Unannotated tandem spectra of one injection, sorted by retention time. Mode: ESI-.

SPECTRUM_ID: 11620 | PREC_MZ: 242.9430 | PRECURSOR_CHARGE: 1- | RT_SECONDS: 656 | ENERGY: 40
174.955,100
146.960,77
118.965,15
//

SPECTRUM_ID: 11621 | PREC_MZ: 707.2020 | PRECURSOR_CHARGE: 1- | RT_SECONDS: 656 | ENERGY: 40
267.233,100
503.238,41
112.984,38
435.250,33
218.806,19
167.010,12
78.958,12
110.984,9
218.832,6
//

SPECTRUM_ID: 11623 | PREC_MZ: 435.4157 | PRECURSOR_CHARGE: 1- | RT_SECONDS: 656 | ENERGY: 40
267.233,100
78.958,6
110.984,6
167.011,6
268.236,4
//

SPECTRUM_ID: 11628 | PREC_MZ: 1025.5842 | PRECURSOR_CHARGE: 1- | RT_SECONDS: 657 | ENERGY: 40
152.995,100
78.958,68
267.233,54
1025.586,32
560.299,30
96.968,6
//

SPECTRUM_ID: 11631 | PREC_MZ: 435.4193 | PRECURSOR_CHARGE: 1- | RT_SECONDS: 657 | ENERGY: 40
267.233,100
78.958,7
167.010,7
268.236,6
110.984,5
//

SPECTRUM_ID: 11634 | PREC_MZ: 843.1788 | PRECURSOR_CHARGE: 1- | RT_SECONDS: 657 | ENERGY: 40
267.233,100
112.985,74
503.237,42
248.961,24
435.253,18
78.958,13
167.010,12
180.973,11
584.597,9
192.801,8
571.221,8
85.939,8
300.779,8
228.158,8
//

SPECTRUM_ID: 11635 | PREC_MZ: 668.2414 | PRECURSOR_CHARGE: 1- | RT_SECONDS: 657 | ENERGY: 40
267.233,100
464.277,49
78.958,35
152.995,33
532.265,24
112.984,17
115.920,11
196.039,10
266.164,9
//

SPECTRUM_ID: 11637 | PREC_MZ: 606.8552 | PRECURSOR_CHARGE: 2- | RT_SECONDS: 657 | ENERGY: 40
152.995,100
130.943,27
574.278,16
281.249,16
267.233,14
198.931,13
115.920,13
217.746,9
334.906,6
96.968,6
100.932,6
167.010,5
266.920,5
562.305,4
//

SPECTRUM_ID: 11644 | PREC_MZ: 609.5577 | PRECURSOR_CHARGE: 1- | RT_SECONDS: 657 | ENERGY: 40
473.282,100
217.890,69
152.994,32
78.958,30
267.233,19
205.159,15
541.273,9
171.006,8
474.286,8
420.991,6
152.982,6
147.087,6
96.968,6
54.894,5
//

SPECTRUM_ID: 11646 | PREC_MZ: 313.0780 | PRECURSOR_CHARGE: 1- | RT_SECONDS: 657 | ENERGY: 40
91.021,100
74.990,31
152.995,19
93.000,10
272.997,8
78.958,7
115.920,7
292.998,7
234.039,7
267.235,6
252.986,6
237.127,6
226.994,6
220.112,6
//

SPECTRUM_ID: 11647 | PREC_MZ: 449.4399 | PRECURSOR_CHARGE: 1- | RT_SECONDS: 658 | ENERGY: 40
281.249,100
78.958,8
167.010,6
110.984,6
282.252,5
//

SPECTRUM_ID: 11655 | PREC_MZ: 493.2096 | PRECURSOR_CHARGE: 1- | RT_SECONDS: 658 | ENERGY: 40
267.233,100
268.235,26
78.958,24
227.201,24
493.209,23
435.251,22
152.995,22
296.267,21
228.204,13
425.251,11
167.011,8
110.984,7
295.266,6
301.705,5
//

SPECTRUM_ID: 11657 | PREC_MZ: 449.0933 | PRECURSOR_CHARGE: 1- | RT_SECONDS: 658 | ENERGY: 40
281.249,100
78.958,8
167.011,6
110.984,5
//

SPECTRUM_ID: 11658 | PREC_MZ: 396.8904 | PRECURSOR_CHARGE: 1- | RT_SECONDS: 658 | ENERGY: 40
228.205,100
227.201,40
192.928,11
90.932,8
78.958,8
229.207,7
146.922,7
110.984,4
//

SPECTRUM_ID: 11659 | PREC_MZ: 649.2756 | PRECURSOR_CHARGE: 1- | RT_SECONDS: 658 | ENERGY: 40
78.958,100
152.995,87
171.006,38
649.270,33
104.953,22
112.984,18
308.914,13
224.860,11
267.234,9
582.715,8
347.242,8
421.239,7
302.370,7
154.999,7
//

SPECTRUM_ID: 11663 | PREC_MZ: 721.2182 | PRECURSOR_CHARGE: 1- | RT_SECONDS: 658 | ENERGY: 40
281.249,100
217.808,55
517.254,39
112.984,38
449.267,36
78.958,16
167.010,11
110.985,6
234.998,5
180.812,5
180.972,4
174.955,4
//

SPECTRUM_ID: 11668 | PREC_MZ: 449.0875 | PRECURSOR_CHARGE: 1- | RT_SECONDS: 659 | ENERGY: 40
281.248,100
78.958,8
167.010,6
110.984,6
//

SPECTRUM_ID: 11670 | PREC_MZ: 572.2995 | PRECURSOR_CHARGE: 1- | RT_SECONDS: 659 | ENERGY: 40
267.233,100
268.236,69
436.254,42
572.298,35
78.958,29
152.995,22
504.242,21
217.892,15
110.984,6
435.255,6
167.011,6
217.929,6
112.984,6
//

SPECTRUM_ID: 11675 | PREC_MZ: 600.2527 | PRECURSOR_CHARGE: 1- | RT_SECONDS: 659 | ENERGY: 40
267.233,100
464.278,59
78.958,31
152.995,27
532.268,16
196.037,13
279.232,12
112.984,12
382.927,8
275.888,8
333.858,8
549.360,8
228.203,8
545.798,8
//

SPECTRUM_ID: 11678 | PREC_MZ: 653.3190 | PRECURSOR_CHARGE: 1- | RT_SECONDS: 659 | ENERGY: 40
281.248,100
449.267,49
78.958,25
517.255,21
267.233,16
112.984,16
218.274,15
167.011,13
152.995,10
110.984,6
653.315,6
281.284,4
//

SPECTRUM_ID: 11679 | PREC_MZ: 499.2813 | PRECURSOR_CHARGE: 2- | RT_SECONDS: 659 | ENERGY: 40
227.201,100
158.978,75
267.232,75
152.995,61
226.965,49
130.982,35
294.951,32
695.497,24
78.958,24
303.459,23
121.995,19
149.242,17
354.652,17
104.725,15
//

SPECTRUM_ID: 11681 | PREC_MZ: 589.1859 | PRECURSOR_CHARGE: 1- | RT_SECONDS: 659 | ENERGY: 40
112.984,100
248.960,46
316.947,24
180.972,17
115.919,7
116.927,5
130.943,4
//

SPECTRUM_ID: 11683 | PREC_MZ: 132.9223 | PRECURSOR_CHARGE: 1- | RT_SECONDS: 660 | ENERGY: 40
115.919,100
132.922,10
116.919,7
100.932,6
117.917,5
//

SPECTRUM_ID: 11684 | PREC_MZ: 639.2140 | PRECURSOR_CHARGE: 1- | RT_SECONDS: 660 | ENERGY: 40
267.233,100
435.251,47
503.237,26
112.984,19
78.958,13
167.011,9
219.051,8
152.995,8
219.023,8
110.984,7
//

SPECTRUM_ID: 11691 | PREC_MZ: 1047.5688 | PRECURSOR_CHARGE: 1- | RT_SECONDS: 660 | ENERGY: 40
152.995,100
267.233,83
78.958,60
1047.567,45
112.984,10
560.298,8
96.969,6
248.961,5
268.237,4
//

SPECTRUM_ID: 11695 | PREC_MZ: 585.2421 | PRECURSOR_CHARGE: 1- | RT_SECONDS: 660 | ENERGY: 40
281.248,100
449.267,58
517.253,22
78.958,11
167.011,9
217.914,7
110.984,6
112.984,6
//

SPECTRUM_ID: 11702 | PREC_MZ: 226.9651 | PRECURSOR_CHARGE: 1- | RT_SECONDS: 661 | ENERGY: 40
158.978,100
130.982,99
220.006,37
142.991,26
102.987,22
114.987,15
220.032,14
162.998,14
86.993,14
92.994,13
178.991,8
63.046,7
159.977,7
//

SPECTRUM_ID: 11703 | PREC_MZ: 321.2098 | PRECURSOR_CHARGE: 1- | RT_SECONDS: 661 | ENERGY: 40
321.211,100
96.959,73
116.927,64
152.995,14
220.007,9
224.875,8
300.988,6
78.958,6
240.990,6
281.003,6
267.233,6
200.995,5
61.940,5
162.140,5
//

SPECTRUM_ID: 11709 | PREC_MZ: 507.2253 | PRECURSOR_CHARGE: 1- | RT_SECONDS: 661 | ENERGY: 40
281.248,100
449.266,36
507.224,34
78.958,18
152.995,13
167.011,13
268.237,7
267.233,7
110.984,5
282.252,5
112.984,5
208.264,4
//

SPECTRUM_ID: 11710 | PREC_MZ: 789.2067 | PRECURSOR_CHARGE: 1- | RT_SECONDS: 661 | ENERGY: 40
281.248,100
112.984,68
217.756,68
517.256,46
449.268,29
167.011,20
78.958,11
110.984,11
248.959,9
174.956,6
225.898,6
152.994,5
147.191,5
//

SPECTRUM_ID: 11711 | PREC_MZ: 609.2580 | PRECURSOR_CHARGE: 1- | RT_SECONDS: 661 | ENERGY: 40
473.283,100
78.958,16
152.995,16
205.159,15
541.274,7
457.250,7
173.171,5
563.559,4
237.728,4
//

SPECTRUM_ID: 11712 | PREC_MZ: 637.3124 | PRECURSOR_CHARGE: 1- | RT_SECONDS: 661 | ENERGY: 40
152.995,100
78.958,69
267.234,32
421.237,25
575.312,15
268.237,10
561.301,7
303.146,7
514.229,7
296.952,6
//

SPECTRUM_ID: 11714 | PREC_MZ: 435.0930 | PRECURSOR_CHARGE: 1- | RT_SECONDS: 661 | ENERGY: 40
267.233,100
78.958,7
167.010,6
110.984,5
//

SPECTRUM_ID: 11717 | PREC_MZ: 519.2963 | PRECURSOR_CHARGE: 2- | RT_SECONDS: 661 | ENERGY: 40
267.233,100
152.995,32
451.272,25
78.958,21
283.255,21
281.248,17
771.367,13
519.302,13
282.252,11
268.237,6
218.145,5
167.010,4
218.640,4
617.363,4
//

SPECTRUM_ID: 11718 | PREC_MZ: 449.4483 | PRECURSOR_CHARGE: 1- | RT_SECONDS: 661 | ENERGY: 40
281.249,100
78.958,10
167.010,8
110.984,7
282.252,5
152.995,4
//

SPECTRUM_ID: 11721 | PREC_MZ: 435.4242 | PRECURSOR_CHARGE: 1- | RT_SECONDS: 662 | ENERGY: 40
267.233,100
78.958,7
167.011,6
110.984,5
268.236,5
//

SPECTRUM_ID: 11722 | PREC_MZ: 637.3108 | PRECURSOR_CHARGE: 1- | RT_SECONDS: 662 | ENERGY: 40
152.995,100
78.958,68
421.237,22
267.234,18
575.309,11
268.238,9
153.998,8
110.975,7
424.853,7
333.100,6
102.956,6
611.683,6
269.009,6
321.721,6
//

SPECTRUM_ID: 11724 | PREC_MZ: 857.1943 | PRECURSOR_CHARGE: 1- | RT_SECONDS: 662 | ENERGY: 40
281.249,100
217.812,85
112.984,85
517.252,45
248.960,25
449.269,20
167.011,16
217.838,13
78.958,11
180.972,11
607.225,11
173.178,7
201.065,7
//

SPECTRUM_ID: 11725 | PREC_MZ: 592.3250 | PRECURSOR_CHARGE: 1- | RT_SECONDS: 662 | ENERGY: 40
152.995,100
267.233,99
78.958,60
279.233,58
592.327,52
217.808,32
292.060,16
217.842,12
217.764,11
224.870,10
224.849,9
167.010,8
112.986,8
222.990,7
//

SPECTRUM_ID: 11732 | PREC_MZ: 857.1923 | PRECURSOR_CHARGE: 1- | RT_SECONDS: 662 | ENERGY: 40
281.248,100
112.984,91
217.782,85
517.254,56
248.961,20
449.268,20
180.973,18
167.011,15
349.237,11
78.958,9
585.243,8
430.333,7
240.135,7
334.869,7
//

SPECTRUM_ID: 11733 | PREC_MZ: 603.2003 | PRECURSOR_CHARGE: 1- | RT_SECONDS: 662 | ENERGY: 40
115.919,100
130.943,76
152.995,64
267.232,46
78.958,41
100.932,32
560.303,12
449.270,11
473.281,9
329.185,6
58.894,6
131.943,5
421.230,5
250.942,5
//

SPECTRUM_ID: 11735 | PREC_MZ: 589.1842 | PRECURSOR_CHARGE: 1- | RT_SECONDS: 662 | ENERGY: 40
112.984,100
248.960,47
316.947,24
180.972,17
116.927,9
115.920,6
130.943,4
//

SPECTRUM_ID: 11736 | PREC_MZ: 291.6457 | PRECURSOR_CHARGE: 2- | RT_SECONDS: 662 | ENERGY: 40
152.995,100
112.984,76
253.218,48
78.958,37
267.233,31
154.973,26
86.985,22
220.471,18
186.998,16
250.992,13
204.989,13
224.862,12
222.960,11
309.750,9
//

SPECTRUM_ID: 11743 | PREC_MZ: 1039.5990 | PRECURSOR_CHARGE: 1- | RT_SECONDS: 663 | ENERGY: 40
152.995,100
78.958,90
267.233,89
1007.577,49
96.968,10
268.237,9
474.287,8
473.282,5
1008.583,5
573.308,5
112.984,4
//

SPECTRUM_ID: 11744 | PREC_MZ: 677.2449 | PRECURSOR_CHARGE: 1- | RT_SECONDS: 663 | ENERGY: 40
473.281,100
78.958,16
541.271,14
205.160,10
152.995,8
474.289,7
598.768,6
457.253,5
396.922,5
68.958,5
438.446,4
116.093,4
//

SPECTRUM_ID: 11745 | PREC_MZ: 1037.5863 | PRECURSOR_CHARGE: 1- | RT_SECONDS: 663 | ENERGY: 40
572.299,100
267.233,100
473.281,38
78.958,29
152.995,21
573.306,7
112.985,7
268.237,5
267.265,5
//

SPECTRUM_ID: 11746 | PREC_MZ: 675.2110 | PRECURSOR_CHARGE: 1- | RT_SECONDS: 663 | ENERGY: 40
78.958,100
130.943,63
152.994,52
307.999,42
115.919,35
112.984,21
351.988,19
167.010,17
267.232,16
233.962,16
100.933,15
334.906,15
198.930,14
208.931,10
//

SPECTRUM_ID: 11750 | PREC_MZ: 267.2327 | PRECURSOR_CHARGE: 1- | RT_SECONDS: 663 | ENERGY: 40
267.233,100
115.920,6
130.943,5
218.193,2
100.933,2
218.220,1
//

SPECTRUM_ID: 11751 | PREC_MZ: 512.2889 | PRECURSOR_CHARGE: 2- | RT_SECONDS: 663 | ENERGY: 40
267.233,100
152.995,31
512.289,25
757.347,12
78.958,11
268.236,7
218.343,5
603.342,4
//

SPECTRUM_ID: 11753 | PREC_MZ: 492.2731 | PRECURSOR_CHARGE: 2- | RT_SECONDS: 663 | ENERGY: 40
267.233,100
295.264,70
227.201,63
492.277,47
424.249,35
152.995,27
218.088,25
78.958,23
256.236,13
196.037,7
255.234,6
267.266,5
253.216,5
//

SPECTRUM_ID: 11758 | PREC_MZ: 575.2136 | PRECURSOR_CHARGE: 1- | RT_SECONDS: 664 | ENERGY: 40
152.995,100
78.958,59
267.233,54
116.927,48
281.248,41
507.227,25
217.894,21
217.853,17
421.238,15
115.920,12
130.943,11
307.072,10
224.858,8
102.956,7
//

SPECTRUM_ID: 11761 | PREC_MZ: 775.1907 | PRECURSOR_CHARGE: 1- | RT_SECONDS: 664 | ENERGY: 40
267.233,100
218.127,60
112.984,57
503.240,45
218.154,27
435.253,22
167.012,13
78.958,13
152.995,12
207.894,9
248.962,8
331.712,7
//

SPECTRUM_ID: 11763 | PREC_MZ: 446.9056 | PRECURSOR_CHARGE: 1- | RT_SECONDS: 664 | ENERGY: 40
174.955,100
146.960,40
242.943,33
310.931,6
118.965,4
//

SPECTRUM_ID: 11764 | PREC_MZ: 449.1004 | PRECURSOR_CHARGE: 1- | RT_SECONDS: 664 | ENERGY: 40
281.248,100
78.958,12
167.010,9
110.984,7
152.995,7
//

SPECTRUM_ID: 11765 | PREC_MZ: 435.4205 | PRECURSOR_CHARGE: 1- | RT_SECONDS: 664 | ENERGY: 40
267.233,100
78.958,7
167.010,6
268.236,6
110.984,5
//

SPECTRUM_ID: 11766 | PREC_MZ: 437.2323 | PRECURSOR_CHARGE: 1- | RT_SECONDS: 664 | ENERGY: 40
269.239,100
267.233,58
268.236,45
78.958,14
269.211,13
110.984,11
167.010,8
//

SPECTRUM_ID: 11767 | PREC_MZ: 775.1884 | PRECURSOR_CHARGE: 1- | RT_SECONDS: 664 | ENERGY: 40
267.233,100
217.875,76
112.984,46
503.240,39
217.902,28
435.252,21
78.958,17
152.995,10
167.011,9
253.742,9
486.244,9
548.483,8
338.711,8
262.738,8
//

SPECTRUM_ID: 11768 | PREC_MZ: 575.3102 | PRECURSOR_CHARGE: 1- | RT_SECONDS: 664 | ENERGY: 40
152.995,100
78.958,64
267.233,60
575.311,50
281.248,42
116.927,40
507.225,28
421.235,15
130.943,12
307.072,9
115.919,9
282.251,8
102.956,8
449.269,8
//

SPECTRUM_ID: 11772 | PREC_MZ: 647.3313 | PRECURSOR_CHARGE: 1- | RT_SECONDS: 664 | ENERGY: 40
152.995,100
78.958,55
449.267,34
102.956,24
306.918,12
112.985,11
238.931,8
96.968,6
647.332,6
171.005,5
308.000,4
//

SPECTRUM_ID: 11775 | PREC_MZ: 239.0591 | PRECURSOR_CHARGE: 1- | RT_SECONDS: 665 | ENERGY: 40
223.028,100
102.956,88
217.861,21
74.990,9
91.021,8
112.985,8
217.835,7
//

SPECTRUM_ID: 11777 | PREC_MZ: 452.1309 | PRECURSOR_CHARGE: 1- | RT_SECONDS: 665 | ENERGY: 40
112.984,100
283.255,59
282.252,38
248.960,37
255.233,27
281.248,26
78.958,23
180.972,18
284.258,15
227.200,9
110.984,8
152.995,7
254.221,6
167.010,6
//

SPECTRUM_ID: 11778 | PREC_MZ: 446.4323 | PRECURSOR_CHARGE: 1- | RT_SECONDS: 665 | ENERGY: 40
174.955,100
146.960,60
242.942,48
247.819,7
64.020,6
122.844,6
//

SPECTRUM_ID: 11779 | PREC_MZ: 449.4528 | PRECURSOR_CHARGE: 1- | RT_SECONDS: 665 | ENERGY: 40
281.249,100
78.958,12
167.011,9
152.995,7
110.984,7
282.252,4
//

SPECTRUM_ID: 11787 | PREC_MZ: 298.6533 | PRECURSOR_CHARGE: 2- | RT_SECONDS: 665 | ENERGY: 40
152.995,100
79.956,95
267.233,86
98.954,52
78.958,34
94.924,22
278.984,16
303.462,13
74.735,12
207.837,11
571.464,10
63.602,10
67.768,10
53.529,9
//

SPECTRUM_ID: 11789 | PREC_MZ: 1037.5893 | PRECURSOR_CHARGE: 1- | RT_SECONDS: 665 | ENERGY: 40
267.233,100
572.299,89
473.283,42
78.958,23
152.995,20
573.303,7
205.159,5
112.985,4
267.266,4
//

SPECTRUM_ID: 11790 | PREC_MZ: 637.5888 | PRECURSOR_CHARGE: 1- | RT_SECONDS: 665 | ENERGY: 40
152.995,100
78.958,62
267.233,25
421.237,20
575.307,9
96.968,7
464.284,6
440.118,6
469.252,5
348.681,5
102.088,5
//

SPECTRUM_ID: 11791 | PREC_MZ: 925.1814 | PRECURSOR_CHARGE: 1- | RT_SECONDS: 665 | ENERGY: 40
112.984,100
281.248,86
517.252,45
248.960,32
78.958,29
585.245,21
449.267,19
167.010,17
224.862,13
446.928,10
110.043,10
598.596,10
180.973,10
311.823,9
//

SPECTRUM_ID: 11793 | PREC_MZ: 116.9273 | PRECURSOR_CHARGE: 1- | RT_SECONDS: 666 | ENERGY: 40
116.928,100
99.925,19
100.925,4
//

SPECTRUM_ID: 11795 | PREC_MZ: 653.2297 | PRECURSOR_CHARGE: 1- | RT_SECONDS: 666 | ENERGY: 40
281.248,100
449.267,55
517.254,28
112.984,19
78.958,18
167.011,14
110.984,8
152.995,6
267.233,5
282.251,5
//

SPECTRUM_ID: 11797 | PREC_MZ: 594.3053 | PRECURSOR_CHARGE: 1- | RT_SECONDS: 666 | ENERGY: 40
152.995,100
78.958,61
217.835,47
421.236,32
267.234,27
594.309,21
464.280,13
129.018,13
217.810,11
304.059,6
85.028,5
406.881,5
//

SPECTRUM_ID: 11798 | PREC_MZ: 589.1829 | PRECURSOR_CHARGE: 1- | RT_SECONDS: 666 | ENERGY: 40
112.984,100
248.960,49
316.948,24
180.972,17
116.927,10
115.919,6
130.943,5
//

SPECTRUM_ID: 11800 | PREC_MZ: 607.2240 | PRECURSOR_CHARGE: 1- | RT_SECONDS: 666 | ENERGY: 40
152.995,100
78.958,79
130.943,67
115.920,49
167.010,32
198.931,31
112.984,20
471.249,17
100.932,16
281.248,13
220.983,13
349.236,12
310.952,11
334.905,11
//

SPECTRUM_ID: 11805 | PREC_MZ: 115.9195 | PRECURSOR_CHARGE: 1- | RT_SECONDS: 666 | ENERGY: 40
115.920,100
99.925,28
100.925,1
//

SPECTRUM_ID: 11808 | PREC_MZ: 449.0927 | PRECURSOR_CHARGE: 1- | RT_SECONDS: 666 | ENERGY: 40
281.248,100
78.958,11
167.010,9
152.995,8
110.984,6
//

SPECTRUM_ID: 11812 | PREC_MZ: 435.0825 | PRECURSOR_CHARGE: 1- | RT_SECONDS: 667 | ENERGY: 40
267.233,100
78.958,6
110.984,6
167.011,6
//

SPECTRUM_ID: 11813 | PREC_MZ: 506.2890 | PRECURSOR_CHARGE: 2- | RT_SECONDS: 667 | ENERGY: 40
267.232,100
506.289,56
152.995,44
281.248,40
255.233,27
78.958,26
268.236,20
218.227,19
253.217,13
224.871,11
449.267,9
254.220,9
438.261,9
218.184,8
//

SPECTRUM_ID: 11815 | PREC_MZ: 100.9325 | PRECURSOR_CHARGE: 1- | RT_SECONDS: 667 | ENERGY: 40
100.932,100
85.999,3
83.929,1
68.997,1
72.095,1
//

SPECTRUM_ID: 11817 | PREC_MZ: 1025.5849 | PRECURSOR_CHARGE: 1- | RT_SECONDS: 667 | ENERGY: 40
152.995,100
78.958,65
267.233,58
1025.586,33
560.299,31
96.968,7
//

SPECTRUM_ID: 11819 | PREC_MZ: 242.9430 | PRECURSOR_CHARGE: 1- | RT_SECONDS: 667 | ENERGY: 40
174.955,100
146.960,74
118.965,15
//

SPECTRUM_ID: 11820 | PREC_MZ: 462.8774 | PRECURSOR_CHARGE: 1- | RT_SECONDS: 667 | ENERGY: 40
227.201,100
267.232,80
218.002,62
395.221,47
295.263,36
78.958,23
190.929,12
110.984,12
146.938,11
167.011,9
294.252,9
102.948,8
185.021,6
199.043,5
//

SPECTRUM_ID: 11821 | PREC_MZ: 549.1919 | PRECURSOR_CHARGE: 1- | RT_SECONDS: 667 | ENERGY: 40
78.958,100
549.193,56
505.204,28
115.919,26
152.995,25
253.218,21
179.892,20
196.895,20
110.985,19
267.235,19
167.010,15
99.925,13
118.958,12
472.101,12
//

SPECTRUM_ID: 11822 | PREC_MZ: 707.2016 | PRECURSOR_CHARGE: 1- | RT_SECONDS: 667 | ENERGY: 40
267.233,100
218.095,47
503.239,42
112.984,36
435.253,25
78.958,12
167.011,10
110.984,4
//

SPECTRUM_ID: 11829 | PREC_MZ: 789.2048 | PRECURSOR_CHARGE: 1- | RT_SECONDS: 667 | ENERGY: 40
281.248,100
112.984,70
517.254,38
449.266,29
167.010,21
78.958,14
110.984,12
281.280,9
248.961,6
152.994,6
180.973,6
//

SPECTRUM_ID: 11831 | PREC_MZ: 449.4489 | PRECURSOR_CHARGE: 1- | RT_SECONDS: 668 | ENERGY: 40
281.249,100
78.958,13
167.010,10
110.984,8
282.252,7
152.995,7
//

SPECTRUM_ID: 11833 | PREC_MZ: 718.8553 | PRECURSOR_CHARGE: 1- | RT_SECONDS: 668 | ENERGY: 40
174.955,100
217.959,69
146.960,29
310.932,25
152.995,24
242.943,22
78.958,19
378.918,18
197.793,8
544.716,8
462.391,7
312.178,6
149.122,6
153.835,6
//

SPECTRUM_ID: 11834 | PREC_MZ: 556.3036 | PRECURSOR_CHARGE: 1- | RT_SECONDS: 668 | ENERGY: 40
267.233,100
217.764,51
556.308,48
152.994,46
78.958,38
217.791,22
253.216,21
421.239,12
148.955,11
268.238,7
336.361,6
489.218,6
55.084,5
72.028,5
//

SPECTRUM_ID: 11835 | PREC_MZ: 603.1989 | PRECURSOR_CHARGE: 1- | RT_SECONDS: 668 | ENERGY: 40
115.919,100
130.943,76
152.995,61
267.233,45
78.958,42
100.932,29
217.763,25
217.803,10
224.859,9
449.268,8
295.260,6
217.843,6
547.109,6
224.881,6
//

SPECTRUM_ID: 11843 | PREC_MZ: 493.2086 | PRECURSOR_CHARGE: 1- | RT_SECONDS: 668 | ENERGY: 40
267.233,100
227.200,35
78.958,30
268.237,28
435.251,27
296.266,25
152.995,24
493.210,23
228.204,20
425.260,8
112.984,8
110.983,8
325.195,6
324.202,5
//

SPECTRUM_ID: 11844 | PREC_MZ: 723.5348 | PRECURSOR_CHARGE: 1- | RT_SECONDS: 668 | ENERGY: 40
115.919,100
130.943,57
100.932,27
220.146,26
112.984,24
220.119,24
281.249,11
152.995,10
519.260,9
110.975,9
78.958,7
105.964,6
//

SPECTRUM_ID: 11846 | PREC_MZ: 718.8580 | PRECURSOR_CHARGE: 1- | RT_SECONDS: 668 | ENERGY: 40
174.955,100
146.960,33
152.995,28
242.943,27
310.932,25
378.920,22
78.958,22
224.871,13
668.864,9
241.151,8
281.885,8
96.016,7
//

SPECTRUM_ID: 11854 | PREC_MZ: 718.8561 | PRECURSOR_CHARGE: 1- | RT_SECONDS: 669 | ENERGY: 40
174.955,100
146.960,36
242.943,35
78.958,29
378.919,26
310.931,24
152.995,22
695.626,12
267.231,9
186.937,8
147.031,8
110.027,7
//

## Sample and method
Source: Edwardsiella tarda
Acquired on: Agilent 6470A
Sample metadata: treatment: control (no arginine); material: Bacterial cells; medium: M9 minimal medium; strain: ATCC 15947; time: 5 h; sample source: Wild-type
Project: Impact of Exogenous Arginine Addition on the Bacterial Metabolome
